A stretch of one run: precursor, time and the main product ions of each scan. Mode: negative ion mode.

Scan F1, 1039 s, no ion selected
ions = [(503.57, 100.0)]

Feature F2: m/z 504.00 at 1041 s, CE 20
ions = [(111.15, 13.9), (298.91, 17.3), (317.25, 24.3), (325.82, 18.5), (331.13, 14.5), (336.01, 13.3), (340.04, 26.6), (355.83, 15.6), (359.94, 19.7), (367.92, 25.4), (373.90, 10.4), (379.98, 50.3), (384.02, 12.1), (399.91, 26.0), (401.85, 20.8), (413.73, 16.2), (419.87, 12.7), (423.88, 24.3), (429.70, 12.1), (429.89, 12.1), (430.10, 19.1), (439.96, 27.2), (441.87, 10.4), (443.93, 39.3), (457.77, 21.4), (463.91, 15.6), (483.92, 41.6), (503.94, 100.0)]

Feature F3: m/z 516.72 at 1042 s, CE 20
ions = [(300.96, 11.1), (304.95, 15.4), (310.91, 29.1), (313.11, 16.2), (320.87, 11.1), (328.96, 41.9), (332.97, 30.8), (335.39, 13.7), (348.95, 15.4), (352.99, 81.2), (368.98, 41.0), (372.98, 95.7), (373.30, 15.4), (384.93, 16.2), (390.97, 11.1), (392.89, 18.8), (396.93, 21.4), (409.01, 36.7), (412.91, 25.6), (416.90, 28.2), (436.96, 28.2), (450.85, 23.1), (452.73, 43.6), (452.99, 17.1), (457.01, 44.4), (472.89, 19.7), (476.88, 35.9), (516.94, 100.0)]

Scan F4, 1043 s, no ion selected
ions = [(449.00, 100.0), (788.71, 10.7)]

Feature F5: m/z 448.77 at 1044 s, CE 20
ions = [(274.91, 8.4), (284.97, 13.4), (292.91, 5.9), (301.05, 9.4), (302.96, 5.9), (305.00, 29.5), (306.99, 7.9), (315.02, 6.7), (316.97, 25.8), (322.95, 7.3), (324.99, 16.2), (326.94, 5.6), (334.95, 22.9), (337.05, 7.0), (341.01, 6.9), (345.01, 13.4), (346.97, 5.3), (348.92, 23.7), (352.97, 11.2), (365.00, 13.0), (368.99, 15.7), (384.95, 13.9), (388.95, 14.9), (408.95, 20.2), (412.79, 100.0), (428.95, 20.8), (430.84, 17.5), (448.90, 87.1)]

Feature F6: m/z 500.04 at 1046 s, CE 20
ions = [(169.00, 4.9), (172.14, 9.3), (242.98, 100.0), (243.35, 4.9), (287.08, 9.3), (312.00, 4.9), (318.10, 9.3), (330.24, 4.9), (335.20, 5.6), (341.95, 9.3), (343.98, 21.0), (354.90, 13.6), (356.02, 25.9), (362.15, 5.6), (365.10, 7.4), (375.95, 13.0), (379.86, 19.1), (385.92, 12.3), (399.98, 36.4), (413.86, 10.5), (420.16, 6.2), (431.86, 15.4), (436.12, 11.1), (460.00, 11.7), (472.11, 11.1), (479.99, 13.0), (481.83, 17.9), (499.94, 57.4)]

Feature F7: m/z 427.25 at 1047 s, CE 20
ions = [(173.15, 3.5), (195.09, 4.0), (235.01, 3.7), (239.05, 3.5), (263.05, 7.5), (283.00, 8.3), (299.00, 18.7), (302.96, 23.4), (304.97, 6.7), (311.06, 3.7), (319.07, 6.0), (323.03, 12.7), (327.00, 9.2), (341.01, 9.4), (343.02, 10.4), (347.01, 19.5), (353.91, 5.2), (359.05, 3.8), (362.94, 8.9), (364.96, 6.2), (367.01, 20.9), (368.92, 5.5), (381.24, 4.0), (383.00, 5.8), (386.95, 19.5), (391.03, 4.0), (406.97, 24.5), (426.94, 100.0)]

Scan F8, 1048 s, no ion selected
ions = [(427.15, 100.0)]

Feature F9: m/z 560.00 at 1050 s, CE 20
ions = [(217.05, 19.4), (243.04, 28.7), (263.01, 16.7), (282.95, 42.6), (302.96, 23.1), (308.07, 9.3), (339.95, 58.3), (341.98, 16.7), (351.93, 9.3), (354.99, 11.1), (356.05, 11.1), (356.80, 14.8), (362.08, 21.3), (368.11, 12.0), (370.13, 17.6), (372.00, 12.0), (373.95, 33.3), (375.94, 25.0), (388.02, 13.0), (395.97, 24.1), (430.12, 22.2), (435.89, 12.0), (451.83, 11.1), (475.89, 13.0), (499.91, 11.1), (519.88, 20.4), (542.13, 28.7), (559.94, 100.0)]

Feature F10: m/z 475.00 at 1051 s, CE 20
ions = [(213.25, 9.4), (237.10, 9.4), (252.97, 7.0), (298.96, 10.1), (301.07, 9.1), (303.01, 12.9), (310.97, 12.6), (312.94, 14.0), (315.15, 5.6), (316.94, 8.4), (318.98, 10.8), (326.98, 26.2), (331.06, 22.7), (342.91, 7.3), (345.00, 10.5), (346.95, 9.8), (350.97, 23.8), (354.93, 7.3), (371.05, 14.7), (374.93, 6.3), (391.02, 14.7), (394.91, 8.7), (406.88, 17.8), (414.91, 25.9), (434.98, 21.7), (454.89, 45.8), (456.93, 19.9), (474.94, 100.0)]

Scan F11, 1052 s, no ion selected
ions = [(405.57, 100.0)]

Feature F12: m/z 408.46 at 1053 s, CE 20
ions = [(118.98, 21.4), (147.10, 11.8), (235.00, 18.4), (236.95, 25.6), (245.02, 13.2), (256.94, 15.1), (274.86, 20.7), (276.85, 15.8), (292.89, 15.1), (294.86, 35.2), (300.93, 23.7), (302.98, 10.5), (305.00, 100.0), (306.97, 28.6), (308.98, 17.1), (310.88, 12.5), (312.93, 54.9), (316.85, 12.8), (322.94, 10.2), (324.95, 32.2), (328.95, 27.6), (340.92, 9.5), (344.95, 18.8), (348.98, 26.0), (368.95, 80.2), (372.84, 22.0), (388.96, 78.9), (390.91, 34.9)]

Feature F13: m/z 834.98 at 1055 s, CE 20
ions = [(313.07, 35.4), (323.02, 47.6), (338.95, 34.2), (372.95, 25.6), (379.04, 41.5), (398.96, 81.7), (416.95, 36.6), (419.19, 30.5), (430.87, 24.4), (433.02, 25.6), (446.95, 26.8), (460.95, 32.9), (478.90, 53.7), (484.92, 23.2), (490.86, 37.8), (501.10, 24.4), (514.90, 36.6), (520.93, 26.8), (524.95, 28.1), (526.89, 54.9), (546.86, 24.4), (591.09, 37.8), (594.88, 36.6), (624.85, 25.6), (630.92, 25.6), (670.94, 26.8), (814.92, 41.5), (834.87, 100.0)]

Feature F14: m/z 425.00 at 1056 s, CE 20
ions = [(163.07, 4.7), (221.05, 4.7), (233.04, 10.6), (244.98, 6.5), (261.00, 5.3), (275.00, 5.1), (280.98, 8.6), (299.04, 5.1), (300.96, 12.8), (304.99, 6.7), (314.95, 6.5), (318.96, 7.7), (321.00, 17.5), (324.97, 11.6), (335.09, 5.3), (337.02, 5.1), (338.89, 6.3), (340.99, 6.7), (345.01, 13.0), (352.84, 22.6), (356.97, 4.5), (364.90, 15.7), (381.04, 5.7), (384.90, 16.1), (404.93, 52.6), (407.04, 6.9), (424.96, 100.0), (425.38, 7.3)]

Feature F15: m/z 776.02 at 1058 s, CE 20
ions = [(298.87, 22.6), (323.06, 22.6), (335.06, 21.0), (350.07, 22.6), (350.95, 35.5), (368.99, 22.6), (377.96, 53.2), (380.97, 27.4), (396.91, 16.1), (419.85, 32.3), (421.90, 19.4), (451.96, 48.4), (467.91, 14.5), (470.05, 19.4), (471.93, 27.4), (479.94, 30.6), (527.96, 32.3), (531.91, 27.4), (551.81, 29.0), (571.84, 50.0), (611.93, 17.7), (675.70, 19.4), (695.84, 19.4), (735.95, 48.4), (737.96, 16.1), (756.12, 40.3), (757.87, 30.6), (775.93, 100.0)]

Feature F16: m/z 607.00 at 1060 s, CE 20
ions = [(309.07, 13.7), (311.06, 13.7), (335.01, 13.5), (354.97, 23.8), (356.96, 14.0), (369.00, 20.0), (373.01, 15.2), (374.92, 16.5), (375.41, 14.2), (378.99, 19.8), (383.01, 18.8), (394.98, 13.7), (402.99, 21.0), (404.99, 13.7), (414.97, 16.5), (422.91, 36.7), (424.90, 19.0), (462.94, 22.0), (482.93, 21.0), (486.90, 16.7), (506.95, 19.0), (526.91, 13.7), (546.90, 21.3), (566.93, 24.3), (568.90, 15.2), (586.92, 34.7), (588.86, 18.8), (606.90, 100.0)]

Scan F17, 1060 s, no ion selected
ions = [(471.80, 100.0)]

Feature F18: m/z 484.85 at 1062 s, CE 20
ions = [(116.94, 6.4), (292.90, 16.9), (299.00, 7.5), (301.03, 21.1), (313.01, 10.5), (316.99, 10.5), (318.94, 5.8), (320.98, 19.1), (337.02, 7.5), (339.06, 5.9), (340.97, 25.3), (352.86, 18.4), (354.97, 7.6), (358.99, 6.9), (360.96, 13.6), (362.96, 6.5), (364.99, 8.9), (370.85, 37.8), (378.96, 11.8), (380.98, 11.2), (384.98, 6.8), (388.84, 80.6), (404.94, 9.9), (420.92, 6.2), (424.95, 18.2), (444.91, 24.0), (464.92, 29.9), (484.92, 100.0)]

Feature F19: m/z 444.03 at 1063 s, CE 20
ions = [(128.96, 11.9), (187.01, 25.4), (187.27, 6.0), (206.98, 11.9), (255.09, 4.5), (268.10, 13.4), (275.88, 14.9), (279.90, 26.9), (284.07, 14.9), (292.94, 17.9), (293.88, 17.9), (299.99, 4.5), (319.90, 13.4), (320.07, 17.9), (334.95, 26.9), (340.19, 6.0), (350.03, 20.9), (353.85, 100.0), (354.10, 43.3), (357.91, 4.5), (364.00, 13.4), (377.99, 4.5), (379.90, 26.9), (394.95, 11.9), (399.82, 17.9), (416.06, 22.4), (423.88, 16.4), (443.97, 88.0)]

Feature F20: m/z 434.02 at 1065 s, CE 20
ions = [(172.11, 60.8), (173.09, 79.9), (214.15, 49.0), (215.15, 83.8), (218.00, 11.8), (230.04, 13.7), (241.91, 9.3), (260.99, 8.8), (262.15, 10.3), (269.98, 22.1), (301.08, 8.8), (306.03, 14.7), (307.96, 13.2), (309.97, 52.0), (311.95, 8.8), (322.02, 11.8), (325.99, 13.7), (330.07, 9.3), (333.97, 29.4), (334.95, 10.3), (345.99, 13.7), (350.02, 11.8), (353.94, 20.6), (373.95, 31.9), (393.96, 26.0), (413.90, 25.0), (415.76, 51.5), (433.97, 100.0)]

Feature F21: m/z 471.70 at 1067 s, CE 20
ions = [(153.15, 12.1), (155.04, 6.9), (172.20, 10.4), (214.97, 6.9), (257.97, 10.4), (294.97, 8.1), (305.18, 17.3), (318.01, 6.9), (320.07, 12.7), (322.96, 8.1), (325.93, 15.6), (328.05, 15.6), (331.88, 17.3), (340.05, 12.1), (344.00, 20.8), (346.00, 13.9), (352.78, 20.2), (354.84, 61.9), (367.96, 17.3), (371.87, 14.5), (372.48, 10.4), (385.94, 7.5), (391.89, 8.1), (411.93, 47.4), (431.89, 11.0), (451.87, 25.4), (453.78, 17.3), (471.95, 100.0)]

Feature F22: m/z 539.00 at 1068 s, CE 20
ions = [(307.01, 29.5), (315.00, 22.1), (316.96, 22.1), (327.01, 25.4), (328.96, 32.8), (331.01, 29.5), (335.11, 26.2), (337.35, 17.2), (338.02, 14.8), (347.01, 30.3), (355.05, 33.6), (360.95, 32.0), (367.08, 16.4), (370.91, 20.5), (374.98, 27.9), (377.05, 19.7), (380.90, 36.9), (394.92, 19.7), (403.05, 19.7), (406.90, 17.2), (419.04, 20.5), (430.91, 16.4), (438.94, 23.8), (452.83, 18.8), (498.95, 43.4), (518.90, 32.0), (538.92, 100.0), (539.38, 17.2)]

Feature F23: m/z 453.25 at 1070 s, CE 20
ions = [(197.00, 7.0), (261.03, 7.8), (268.97, 10.3), (299.01, 8.1), (300.98, 7.6), (305.00, 13.0), (306.99, 13.0), (309.05, 18.9), (325.02, 7.0), (327.00, 12.4), (329.00, 31.3), (334.99, 10.3), (344.99, 6.7), (346.97, 6.8), (348.98, 18.6), (352.98, 21.1), (364.99, 7.6), (366.97, 12.1), (369.00, 16.2), (370.93, 10.2), (372.94, 29.1), (388.95, 9.0), (392.95, 29.7), (393.25, 8.4), (412.94, 34.3), (432.93, 38.7), (434.85, 16.2), (452.94, 100.0)]

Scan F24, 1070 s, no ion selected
ions = [(478.91, 100.0)]

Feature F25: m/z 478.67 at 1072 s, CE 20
ions = [(299.00, 9.2), (303.02, 8.2), (305.03, 7.7), (306.96, 8.8), (309.00, 7.0), (311.01, 14.4), (313.04, 8.2), (315.01, 22.6), (326.99, 6.7), (331.00, 12.0), (334.99, 31.2), (351.01, 11.1), (353.01, 9.6), (354.97, 25.6), (358.97, 10.7), (371.07, 12.2), (374.99, 14.4), (378.94, 23.8), (391.00, 7.0), (394.95, 14.0), (398.96, 12.2), (414.78, 10.3), (415.02, 6.8), (418.91, 16.0), (438.96, 14.2), (458.92, 18.9), (460.92, 8.3), (478.92, 100.0)]

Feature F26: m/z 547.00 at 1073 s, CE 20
ions = [(302.00, 15.0), (304.99, 22.1), (307.05, 20.0), (308.96, 15.4), (311.05, 19.2), (314.96, 20.8), (323.10, 28.3), (341.02, 23.3), (342.97, 40.8), (356.95, 20.8), (360.97, 15.8), (362.99, 63.8), (378.93, 27.9), (380.95, 23.8), (382.95, 52.5), (398.94, 25.0), (402.95, 61.7), (422.94, 33.3), (426.96, 19.6), (442.93, 35.8), (446.86, 27.9), (466.93, 27.1), (486.93, 38.7), (506.92, 17.9), (507.18, 15.4), (526.94, 38.7), (528.93, 17.1), (546.91, 100.0)]

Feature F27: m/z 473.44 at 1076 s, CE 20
ions = [(200.23, 15.6), (263.00, 19.5), (299.96, 16.9), (303.01, 15.6), (309.02, 17.5), (319.05, 17.5), (324.99, 17.5), (329.05, 100.0), (333.04, 33.8), (349.00, 44.8), (349.96, 18.2), (353.01, 15.6), (353.94, 16.9), (369.91, 20.1), (372.98, 21.4), (374.03, 20.8), (386.94, 22.1), (392.88, 20.8), (393.94, 18.8), (405.00, 27.3), (408.90, 20.8), (412.93, 21.4), (432.95, 37.7), (433.93, 39.6), (452.95, 39.0), (453.93, 21.4), (455.02, 20.1), (455.70, 20.8)]

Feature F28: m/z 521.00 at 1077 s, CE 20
ions = [(300.98, 15.9), (308.94, 10.2), (317.09, 11.5), (331.03, 9.6), (332.96, 9.9), (341.05, 8.6), (349.05, 7.6), (352.85, 35.4), (353.46, 13.3), (356.95, 30.5), (362.93, 8.6), (374.95, 16.7), (376.92, 23.7), (392.91, 36.2), (394.94, 11.2), (396.95, 33.9), (400.96, 11.7), (412.79, 19.8), (414.98, 8.6), (416.95, 26.3), (420.90, 14.8), (440.92, 30.2), (460.91, 15.1), (476.97, 8.6), (480.89, 21.1), (500.88, 47.1), (502.86, 16.7), (520.95, 100.0)]

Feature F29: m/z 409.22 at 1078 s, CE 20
ions = [(172.10, 7.3), (215.01, 4.6), (225.02, 5.4), (232.98, 5.4), (255.03, 4.0), (257.00, 4.8), (265.06, 9.0), (281.00, 4.4), (283.02, 7.7), (294.91, 15.2), (301.04, 4.4), (302.98, 5.4), (305.05, 47.5), (308.95, 9.8), (313.05, 13.5), (320.98, 6.2), (322.96, 9.2), (325.04, 8.3), (328.98, 20.2), (340.94, 9.0), (344.98, 5.0), (348.99, 18.5), (365.12, 4.6), (368.94, 28.1), (381.05, 4.6), (388.94, 22.5), (390.84, 7.5), (408.96, 100.0)]

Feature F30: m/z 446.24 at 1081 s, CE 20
ions = [(143.01, 12.8), (168.99, 12.4), (171.01, 56.0), (174.96, 11.9), (181.00, 17.0), (189.02, 19.3), (191.04, 20.2), (208.99, 13.8), (240.10, 13.8), (298.01, 18.8), (302.02, 37.2), (320.22, 11.9), (322.00, 22.0), (326.06, 24.8), (342.96, 12.8), (346.86, 28.4), (348.85, 15.1), (353.85, 15.1), (354.80, 13.8), (355.85, 17.9), (358.03, 30.7), (366.02, 39.0), (385.88, 12.8), (405.95, 19.7), (406.91, 12.8), (425.96, 33.9), (427.94, 13.8), (445.98, 100.0)]

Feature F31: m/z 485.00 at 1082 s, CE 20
ions = [(237.07, 8.6), (274.86, 7.4), (292.85, 9.8), (299.05, 7.4), (300.98, 21.5), (318.99, 10.4), (321.10, 7.4), (337.09, 13.5), (341.02, 58.3), (352.80, 19.6), (354.97, 7.4), (361.00, 9.8), (370.84, 62.0), (380.96, 20.9), (384.89, 16.0), (388.83, 100.0), (401.05, 13.5), (404.90, 16.6), (420.97, 19.0), (424.92, 13.5), (436.92, 7.4), (438.75, 7.4), (444.96, 33.1), (446.83, 9.8), (464.88, 9.2), (466.85, 11.7), (484.90, 92.0), (485.26, 16.0)]

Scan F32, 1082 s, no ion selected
ions = [(456.50, 100.0)]

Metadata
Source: Mus musculus
MS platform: ABI Sciex 5500 QTrap
Sample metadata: material: embryonic eye lens; genotype: Gpx4 knockout; time: embryonic day 18.5; method: precursor scan 283, negative mode, C18; sample source: Eye lens tissue
Project: Deficiency in glutathione peroxidase 4 (GPX4) results in abnormal lens development and newborn cataract
